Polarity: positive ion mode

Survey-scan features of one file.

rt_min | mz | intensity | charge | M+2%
8.10 | 143.962 | 9.1e0 | - | -
8.11 | 185.988 | 1.4e1 | - | -
8.11 | 184.996 | 1.1e1 | - | -
8.12 | 186.965 | 3.2e1 | 1 | -
8.14 | 128.960 | 4.7e1 | - | -
8.14 | 182.987 | 2.9e1 | - | -
8.15 | 201.014 | 3.0e1 | - | -
8.15 | 182.993 | 2.8e1 | - | -
8.20 | 201.018 | 3.0e1 | - | -
8.21 | 113.967 | 5.0e1 | - | -
8.21 | 115.969 | 2.0e1 | - | -
8.25 | 143.969 | 1.2e1 | - | -
8.26 | 184.986 | 1.3e1 | - | -
8.27 | 102.094 | 2.1e1 | - | -
8.28 | 228.202 | 2.6e1 | - | -
8.28 | 142.965 | 1.6e1 | - | -
8.28 | 111.524 | 1.5e1 | - | -
8.29 | 155.006 | 4.0e1 | - | -
8.30 | 115.970 | 1.8e1 | - | -
8.31 | 110.023 | 2.5e1 | - | -
8.36 | 182.988 | 3.2e1 | - | -
8.36 | 139.989 | 1.8e1 | - | -
8.38 | 110.020 | 2.9e1 | - | -
8.38 | 113.023 | 8.1e0 | - | -
8.42 | 185.996 | 1.7e1 | - | -
8.42 | 139.994 | 1.4e1 | - | -
8.42 | 169.981 | 1.2e1 | - | -
8.44 | 184.994 | 1.1e1 | - | -
8.44 | 158.008 | 1.1e1 | - | -
8.45 | 143.970 | 1.2e1 | - | -
8.45 | 142.968 | 1.0e1 | - | -
8.47 | 111.523 | 9.1e0 | - | -
8.48 | 186.964 | 3.4e1 | - | -
8.49 | 130.974 | 3.8e1 | - | -
8.50 | 110.023 | 2.4e1 | - | -
8.51 | 115.969 | 1.7e1 | - | -
8.52 | 145.961 | 1.1e1 | - | -
8.53 | 155.006 | 3.5e1 | - | -
8.54 | 143.963 | 1.5e1 | - | -
8.54 | 387.193 | 1.5e1 | - | -
8.55 | 130.970 | 3.9e1 | - | -
8.57 | 112.523 | 1.0e1 | - | -
8.57 | 467.278 | 9.1e0 | - | -
8.57 | 113.068 | 9.1e0 | - | -
8.57 | 159.968 | 1.2e1 | - | -
8.57 | 172.005 | 1.0e1 | - | -
8.58 | 115.976 | 1.4e1 | - | -
8.59 | 128.958 | 4.2e1 | - | -
8.61 | 102.022 | 1.3e1 | - | -
8.62 | 158.004 | 1.3e1 | - | -
8.63 | 130.974 | 4.1e1 | - | -
8.63 | 102.097 | 2.1e1 | - | -
8.67 | 155.008 | 3.1e1 | - | -
8.68 | 110.024 | 2.5e1 | - | -
8.68 | 112.963 | 1.3e1 | - | -
8.70 | 111.987 | 1.6e1 | - | -
8.72 | 117.961 | 1.0e1 | - | -
8.74 | 201.020 | 2.7e1 | - | -
8.74 | 102.095 | 2.0e1 | - | -
8.75 | 111.525 | 1.4e1 | - | -
8.75 | 241.898 | 1.2e1 | - | -
8.76 | 112.965 | 9.1e0 | - | -
8.77 | 115.971 | 2.4e1 | - | -
8.77 | 143.964 | 1.7e1 | - | -
8.78 | 130.970 | 4.1e1 | - | -
8.79 | 201.012 | 2.3e1 | - | -
8.79 | 102.098 | 2.0e1 | - | -
8.82 | 112.021 | 5.2e1 | - | -
8.82 | 130.975 | 3.4e1 | - | -
8.85 | 155.007 | 3.9e1 | - | -
8.85 | 185.990 | 1.5e1 | - | -
8.88 | 130.971 | 3.6e1 | - | -
8.88 | 169.984 | 1.2e1 | - | -
8.89 | 115.967 | 1.5e1 | - | -
8.90 | 111.523 | 2.1e1 | - | -
8.91 | 201.018 | 2.3e1 | - | -
8.91 | 184.991 | 1.2e1 | - | -
8.93 | 182.987 | 2.5e1 | - | -
8.94 | 258.904 | 9.1e0 | - | -
8.95 | 100.512 | 2.4e1 | - | -
8.95 | 201.012 | 2.3e1 | - | -
8.95 | 230.259 | 1.1e1 | - | -
8.96 | 186.966 | 3.0e1 | - | -
8.97 | 112.965 | 1.3e1 | - | -
8.98 | 102.095 | 2.1e1 | - | -
8.99 | 186.968 | 2.6e1 | - | -
8.99 | 101.078 | 9.1e0 | - | -
9.00 | 201.019 | 2.9e1 | - | -
9.01 | 486.109 | 4.1e1 | - | -
9.01 | 366.050 | 2.2e1 | - | -
9.01 | 275.221 | 8.1e0 | - | -
9.01 | 419.239 | 4.7e1 | - | -
9.01 | 795.348 | 4.3e1 | - | -
9.01 | 369.179 | 3.7e1 | - | -
9.02 | 281.113 | 4.2e1 | - | -
9.02 | 410.184 | 3.3e1 | - | -
9.02 | 487.116 | 2.5e1 | - | -
9.02 | 323.048 | 1.0e1 | - | -
9.02 | 111.528 | 1.0e1 | - | -
9.02 | 426.146 | 9.1e0 | - | -
